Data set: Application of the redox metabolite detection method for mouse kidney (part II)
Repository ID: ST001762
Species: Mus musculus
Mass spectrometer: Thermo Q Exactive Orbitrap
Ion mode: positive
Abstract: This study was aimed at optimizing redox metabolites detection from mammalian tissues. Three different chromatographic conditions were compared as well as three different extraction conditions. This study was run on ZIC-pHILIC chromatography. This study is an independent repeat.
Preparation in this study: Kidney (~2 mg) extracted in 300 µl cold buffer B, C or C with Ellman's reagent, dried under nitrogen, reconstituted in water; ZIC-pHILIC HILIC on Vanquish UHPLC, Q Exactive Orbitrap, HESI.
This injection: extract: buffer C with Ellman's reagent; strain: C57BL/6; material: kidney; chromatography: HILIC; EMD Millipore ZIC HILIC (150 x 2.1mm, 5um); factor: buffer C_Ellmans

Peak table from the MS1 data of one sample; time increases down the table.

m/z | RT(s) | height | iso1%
824.188 | 395 | 6.0e5 | 46
166.086 | 395 | 5.7e5 | -
146.980 | 395 | 5.3e5 | -
516.426 | 395 | 4.9e5 | -
275.160 | 395 | 4.6e5 | -
159.076 | 395 | 4.5e5 | -
802.206 | 395 | 4.2e5 | 52
260.053 | 395 | 3.6e5 | -
544.457 | 395 | 3.5e5 | -
792.590 | 395 | 3.5e5 | -
224.992 | 395 | 3.1e5 | -
286.995 | 395 | 3.0e5 | -
395.048 | 395 | 2.7e5 | -
417.029 | 395 | 2.5e5 | -
198.087 | 395 | 2.4e5 | -
436.342 | 395 | 2.3e5 | -
618.183 | 395 | 2.2e5 | -
275.123 | 395 | 2.1e5 | -
310.071 | 395 | 2.0e5 | -
430.122 | 395 | 1.5e5 | -
488.184 | 395 | 1.4e5 | -
312.992 | 395 | 1.4e5 | -
172.152 | 395 | 1.3e5 | -
290.100 | 395 | 1.2e5 | -
263.171 | 395 | 1.2e5 | -
481.153 | 395 | 1.2e5 | -
291.010 | 395 | 1.1e5 | -
115.964 | 395 | 1.1e5 | -
282.048 | 395 | 1.0e5 | -
538.164 | 395 | 1.0e5 | -
175.108 | 395 | 1.0e5 | -
434.037 | 395 | 1.0e5 | -
213.033 | 395 | 9.6e4 | -
252.159 | 395 | 9.4e4 | -
336.068 | 395 | 9.2e4 | -
325.160 | 395 | 8.4e4 | -
318.131 | 395 | 8.0e4 | -
217.068 | 395 | 8.0e4 | -
838.164 | 396 | 3.5e5 | 34
487.179 | 396 | 2.7e5 | -
390.073 | 396 | 2.2e5 | -
373.066 | 396 | 1.8e5 | -
430.108 | 396 | 1.8e5 | -
245.186 | 396 | 1.3e5 | -
423.027 | 396 | 1.0e5 | -
182.081 | 396 | 1.0e5 | -
298.097 | 396 | 1.0e5 | -
457.182 | 396 | 9.0e4 | -
233.915 | 396 | 8.9e4 | -
228.134 | 398 | 1.6e5 | -
111.055 | 398 | 1.5e5 | -
246.974 | 398 | 1.0e5 | -
257.113 | 398 | 1.0e5 | -
333.165 | 398 | 8.2e4 | -
289.175 | 399 | 3.3e5 | -
614.181 | 399 | 1.6e5 | -
268.158 | 399 | 1.4e5 | -
340.187 | 399 | 1.4e5 | -
173.092 | 399 | 1.2e5 | -
133.105 | 399 | 8.8e4 | -
432.105 | 399 | 8.6e4 | -
191.102 | 400 | 1.2e6 | -
318.166 | 400 | 7.8e5 | 16
245.160 | 400 | 4.4e5 | -
322.187 | 400 | 3.0e5 | -
340.148 | 400 | 1.8e5 | -
162.112 | 400 | 1.8e5 | -
236.149 | 400 | 1.4e5 | -
476.198 | 400 | 1.2e5 | -
445.009 | 400 | 1.1e5 | -
204.034 | 400 | 9.2e4 | -
141.091 | 400 | 8.3e4 | -
256.129 | 402 | 2.9e5 | -
174.998 | 402 | 2.2e5 | -
464.373 | 402 | 1.7e5 | -
447.115 | 402 | 1.1e5 | -
156.077 | 402 | 9.1e4 | -
205.118 | 402 | 8.6e4 | -
295.129 | 403 | 1.1e6 | 16
229.154 | 403 | 3.7e5 | -
297.144 | 403 | 1.7e5 | -
352.124 | 403 | 1.5e5 | -
213.084 | 403 | 1.0e5 | -
230.113 | 403 | 9.0e4 | -
267.058 | 405 | 5.0e5 | -
246.094 | 405 | 2.2e5 | -
220.118 | 405 | 2.1e5 | -
269.113 | 405 | 1.5e5 | -
245.082 | 405 | 1.4e5 | -
382.171 | 405 | 1.2e5 | -
264.180 | 405 | 1.1e5 | -
301.175 | 405 | 1.0e5 | -
294.181 | 405 | 9.2e4 | -
241.999 | 406 | 1.1e6 | -
319.186 | 406 | 3.0e5 | -
182.048 | 406 | 2.7e5 | -
404.153 | 406 | 2.4e5 | -
187.058 | 406 | 1.8e5 | -
425.213 | 406 | 1.1e5 | -
231.134 | 406 | 1.1e5 | -
227.139 | 406 | 8.7e4 | -
224.113 | 408 | 8.4e5 | -
187.108 | 408 | 5.2e5 | -
175.023 | 408 | 3.8e5 | -
274.128 | 408 | 3.0e5 | -
308.124 | 408 | 2.7e5 | -
245.077 | 408 | 2.7e5 | -
234.077 | 408 | 2.6e5 | -
302.153 | 408 | 1.8e5 | -
197.005 | 408 | 1.4e5 | -
319.222 | 408 | 1.3e5 | -
187.071 | 408 | 1.3e5 | -
429.981 | 408 | 1.2e5 | -
190.012 | 408 | 1.2e5 | -
459.197 | 408 | 1.2e5 | -
352.142 | 408 | 1.1e5 | -
154.050 | 408 | 8.9e4 | -
204.134 | 409 | 1.0e6 | 12
282.083 | 409 | 7.2e5 | 12
217.118 | 409 | 4.7e5 | -
292.175 | 409 | 2.4e5 | -
198.098 | 409 | 1.6e5 | -
367.143 | 409 | 1.6e5 | -
101.017 | 409 | 1.5e5 | -
631.123 | 409 | 1.3e5 | -
165.091 | 409 | 1.1e5 | -
205.082 | 409 | 8.2e4 | -
153.041 | 411 | 9.3e5 | -
194.048 | 411 | 1.8e5 | -
185.165 | 411 | 1.7e5 | -
306.118 | 411 | 1.1e5 | -
250.051 | 411 | 9.9e4 | -
143.107 | 411 | 9.6e4 | -
188.128 | 412 | 1.3e6 | 10
251.069 | 412 | 3.0e5 | -
200.122 | 412 | 2.2e5 | -
182.103 | 412 | 2.1e5 | -
792.162 | 412 | 1.9e5 | 46
358.186 | 412 | 1.1e5 | -
344.229 | 412 | 8.9e4 | -
160.097 | 414 | 1.2e6 | -
407.999 | 414 | 4.5e5 | -
244.111 | 414 | 4.1e5 | -
257.074 | 414 | 2.8e5 | -
311.164 | 414 | 2.3e5 | -
283.123 | 414 | 2.3e5 | -
197.053 | 414 | 1.8e5 | -
357.213 | 414 | 1.7e5 | -
273.048 | 414 | 1.5e5 | -
351.007 | 414 | 1.5e5 | -
214.948 | 414 | 1.3e5 | -
220.129 | 414 | 1.2e5 | -
235.092 | 414 | 8.8e4 | -
412.983 | 414 | 8.4e4 | -
261.242 | 414 | 8.2e4 | -
176.992 | 415 | 1.0e6 | -
170.083 | 415 | 5.0e5 | -
489.398 | 415 | 1.0e5 | -
153.091 | 415 | 9.5e4 | -
317.170 | 415 | 8.3e4 | -
200.068 | 417 | 3.8e5 | -
230.139 | 417 | 2.2e5 | -
188.103 | 417 | 1.3e5 | -
374.959 | 417 | 1.2e5 | -
172.037 | 418 | 7.7e5 | -
124.100 | 418 | 6.9e5 | -
81.045 | 418 | 1.9e5 | -
402.011 | 418 | 1.2e5 | -
180.069 | 418 | 1.2e5 | -
161.100 | 418 | 1.0e5 | -
294.227 | 418 | 9.5e4 | -
186.160 | 418 | 8.0e4 | -
175.071 | 420 | 8.1e5 | -
158.045 | 420 | 4.2e5 | -
302.160 | 420 | 3.5e5 | 16
304.102 | 420 | 3.4e5 | -
318.155 | 420 | 2.0e5 | -
126.055 | 420 | 1.8e5 | -
447.347 | 420 | 1.5e5 | -
217.107 | 420 | 1.1e5 | -
196.097 | 420 | 1.0e5 | -
198.974 | 421 | 4.6e5 | -
272.089 | 421 | 4.2e5 | -
168.065 | 421 | 2.5e5 | -
280.150 | 421 | 2.3e5 | -
734.258 | 421 | 2.1e5 | -
456.162 | 421 | 1.9e5 | -
98.984 | 421 | 1.8e5 | -
770.179 | 421 | 1.7e5 | -
150.112 | 421 | 1.4e5 | -
198.052 | 421 | 1.4e5 | -
785.260 | 421 | 1.3e5 | -
199.096 | 421 | 1.3e5 | -
128.053 | 421 | 1.1e5 | -
181.086 | 421 | 1.0e5 | -
243.170 | 421 | 1.0e5 | -
254.969 | 421 | 8.6e4 | -
615.184 | 421 | 8.5e4 | -
352.171 | 421 | 8.4e4 | -
300.107 | 421 | 8.3e4 | -
160.060 | 421 | 8.2e4 | -
74.024 | 421 | 7.9e4 | -
170.086 | 423 | 1.2e6 | -
267.038 | 423 | 1.0e6 | 11
170.100 | 423 | 8.1e5 | -
198.124 | 423 | 3.8e5 | -
126.102 | 423 | 2.6e5 | -
170.150 | 423 | 2.1e5 | -
234.133 | 423 | 1.7e5 | -
170.078 | 423 | 1.6e5 | -
399.090 | 423 | 1.6e5 | -
182.022 | 423 | 1.0e5 | -
196.001 | 423 | 9.7e4 | -
157.014 | 423 | 8.0e4 | -
154.134 | 423 | 8.0e4 | -
270.217 | 423 | 7.9e4 | -
177.087 | 424 | 1.1e6 | 12
192.074 | 424 | 7.2e5 | 13
170.103 | 424 | 2.8e5 | -
96.068 | 424 | 2.8e5 | -
109.076 | 424 | 2.1e5 | -
84.081 | 424 | 1.2e5 | -
339.176 | 424 | 1.1e5 | -
223.049 | 424 | 1.1e5 | -
244.118 | 424 | 8.2e4 | -
588.447 | 424 | 8.1e4 | -
82.052 | 424 | 7.9e4 | -
124.100 | 426 | 9.4e5 | -
170.086 | 426 | 8.6e5 | -
228.196 | 426 | 3.8e5 | -
125.071 | 426 | 3.4e5 | -
170.034 | 426 | 2.4e5 | -
163.075 | 426 | 1.7e5 | -
195.102 | 426 | 1.5e5 | -
172.092 | 426 | 1.3e5 | -
222.145 | 426 | 1.2e5 | -
734.569 | 427 | 3.0e5 | -
313.143 | 427 | 1.5e5 | -
343.091 | 427 | 1.1e5 | -
733.256 | 429 | 4.1e5 | -
120.065 | 429 | 3.3e5 | -
77.091 | 429 | 1.7e5 | -
170.153 | 429 | 1.6e5 | -
309.129 | 429 | 1.2e5 | -
199.069 | 429 | 1.2e5 | -
270.145 | 429 | 1.1e5 | -
783.572 | 429 | 1.0e5 | -
129.102 | 429 | 1.0e5 | -
356.218 | 429 | 9.3e4 | -
176.092 | 430 | 1.1e6 | 9
217.154 | 430 | 7.8e5 | 13
321.122 | 430 | 4.8e5 | -
322.054 | 430 | 4.1e5 | -
182.190 | 430 | 4.0e5 | 17
331.002 | 430 | 3.4e5 | -
147.076 | 430 | 2.9e5 | -
287.160 | 430 | 1.7e5 | -
251.185 | 430 | 1.4e5 | -
320.116 | 430 | 1.4e5 | -
158.100 | 430 | 1.1e5 | -
215.158 | 430 | 9.4e4 | -
282.050 | 430 | 8.7e4 | -
135.080 | 430 | 8.4e4 | -
332.170 | 432 | 4.1e5 | 15
164.074 | 432 | 1.8e5 | -
280.121 | 432 | 1.6e5 | -
452.176 | 432 | 1.6e5 | -
306.080 | 433 | 8.0e5 | 14
288.203 | 433 | 4.9e5 | -
266.076 | 433 | 4.6e5 | -
379.238 | 433 | 3.4e5 | -
175.126 | 433 | 1.9e5 | -
113.107 | 433 | 1.7e5 | -
384.187 | 433 | 1.4e5 | -
260.124 | 433 | 1.3e5 | -
260.160 | 433 | 1.2e5 | -
393.586 | 433 | 1.1e5 | -
358.197 | 433 | 9.1e4 | -
247.166 | 433 | 8.8e4 | -
808.146 | 435 | 1.0e6 | 36
227.114 | 435 | 5.1e5 | -
263.076 | 435 | 4.3e5 | -
194.084 | 435 | 3.9e5 | -
449.032 | 435 | 2.5e5 | -
830.128 | 435 | 2.4e5 | 31
87.349 | 435 | 2.1e5 | -
147.047 | 435 | 2.1e5 | -
260.197 | 435 | 2.0e5 | -
266.113 | 435 | 2.0e5 | -
368.191 | 435 | 1.7e5 | -
391.128 | 435 | 1.3e5 | -
388.154 | 435 | 1.2e5 | -
250.105 | 435 | 1.1e5 | -
289.139 | 435 | 1.1e5 | -
761.588 | 435 | 1.1e5 | -
786.600 | 435 | 9.8e4 | -
321.202 | 435 | 8.9e4 | -
245.065 | 435 | 8.6e4 | -
310.176 | 436 | 3.5e5 | 19
87.351 | 436 | 2.8e5 | -
458.116 | 436 | 1.9e5 | -
824.116 | 436 | 9.5e4 | -
187.108 | 438 | 4.9e5 | -
116.066 | 438 | 3.6e5 | -
262.103 | 438 | 1.3e5 | -
808.581 | 438 | 8.7e4 | -
257.124 | 439 | 4.4e5 | 18
172.133 | 439 | 3.3e5 | -
314.161 | 439 | 1.9e5 | -
479.094 | 439 | 9.6e4 | -
156.102 | 439 | 8.1e4 | -
457.112 | 441 | 1.1e6 | -
166.072 | 441 | 7.0e5 | -
90.091 | 441 | 6.7e5 | -
225.071 | 441 | 5.3e5 | -
391.284 | 441 | 3.7e5 | -
253.103 | 441 | 3.5e5 | -
149.023 | 441 | 3.2e5 | -
208.045 | 441 | 2.9e5 | -
443.071 | 441 | 2.7e5 | -
379.153 | 441 | 2.5e5 | -
327.158 | 441 | 2.0e5 | -
207.048 | 441 | 2.0e5 | -
907.116 | 441 | 1.7e5 | 55
376.153 | 441 | 1.5e5 | -
431.250 | 441 | 1.3e5 | -
824.150 | 441 | 1.2e5 | -
398.165 | 441 | 1.2e5 | -
308.134 | 441 | 1.1e5 | -
240.109 | 442 | 1.1e6 | 10
416.146 | 442 | 4.6e5 | 25
242.124 | 442 | 3.5e5 | -
731.240 | 442 | 3.2e5 | 52
230.027 | 442 | 2.5e5 | -
176.128 | 442 | 2.4e5 | -
337.160 | 442 | 2.3e5 | -
258.110 | 442 | 2.2e5 | -
307.113 | 442 | 1.2e5 | -
389.203 | 442 | 1.0e5 | -
282.221 | 442 | 1.0e5 | -
273.144 | 442 | 9.1e4 | -
166.107 | 442 | 8.8e4 | -
357.177 | 442 | 8.0e4 | -
116.103 | 444 | 1.5e5 | -
215.139 | 444 | 1.4e5 | -
155.106 | 444 | 1.3e5 | -
867.190 | 444 | 1.1e5 | -
171.099 | 444 | 1.0e5 | -
384.152 | 444 | 1.0e5 | -
256.129 | 444 | 8.3e4 | -
116.037 | 445 | 1.8e5 | -
117.077 | 445 | 1.1e5 | -
354.202 | 445 | 1.1e5 | -
286.149 | 445 | 1.1e5 | -
245.113 | 445 | 9.3e4 | -
310.114 | 445 | 8.9e4 | -
432.120 | 445 | 8.7e4 | -
121.081 | 446 | 3.6e5 | -
277.175 | 446 | 1.9e5 | -
390.223 | 446 | 1.3e5 | -
182.073 | 446 | 1.1e5 | -
217.082 | 446 | 1.1e5 | -
96.068 | 446 | 8.2e4 | -
588.111 | 448 | 1.1e6 | 20
304.150 | 448 | 8.6e5 | -
117.068 | 448 | 3.9e5 | -
249.185 | 448 | 3.5e5 | -
206.102 | 448 | 2.4e5 | -
601.140 | 448 | 1.5e5 | -
241.129 | 448 | 1.4e5 | -
341.182 | 448 | 1.3e5 | -
319.107 | 448 | 1.3e5 | -
380.241 | 448 | 1.0e5 | -
338.087 | 448 | 9.8e4 | -
318.166 | 448 | 9.7e4 | -
578.064 | 449 | 6.6e5 | 29
90.055 | 449 | 4.8e5 | -
491.090 | 449 | 4.1e5 | -
119.049 | 449 | 4.0e5 | -
216.123 | 449 | 4.0e5 | -
178.119 | 449 | 3.2e5 | -
190.034 | 449 | 3.1e5 | -
276.126 | 449 | 2.8e5 | -
273.108 | 449 | 2.6e5 | -
225.087 | 449 | 2.6e5 | -
273.217 | 449 | 2.6e5 | -
400.146 | 449 | 2.4e5 | -
326.132 | 449 | 2.2e5 | -
75.076 | 449 | 1.7e5 | -
458.104 | 449 | 1.6e5 | -
328.198 | 449 | 1.6e5 | -
241.117 | 449 | 1.6e5 | -
159.065 | 449 | 1.4e5 | -
370.153 | 449 | 1.4e5 | -
295.129 | 449 | 1.4e5 | -
610.092 | 449 | 1.3e5 | -
671.145 | 449 | 1.2e5 | -
226.045 | 449 | 1.1e5 | -
600.046 | 449 | 1.1e5 | -
218.102 | 449 | 1.1e5 | -
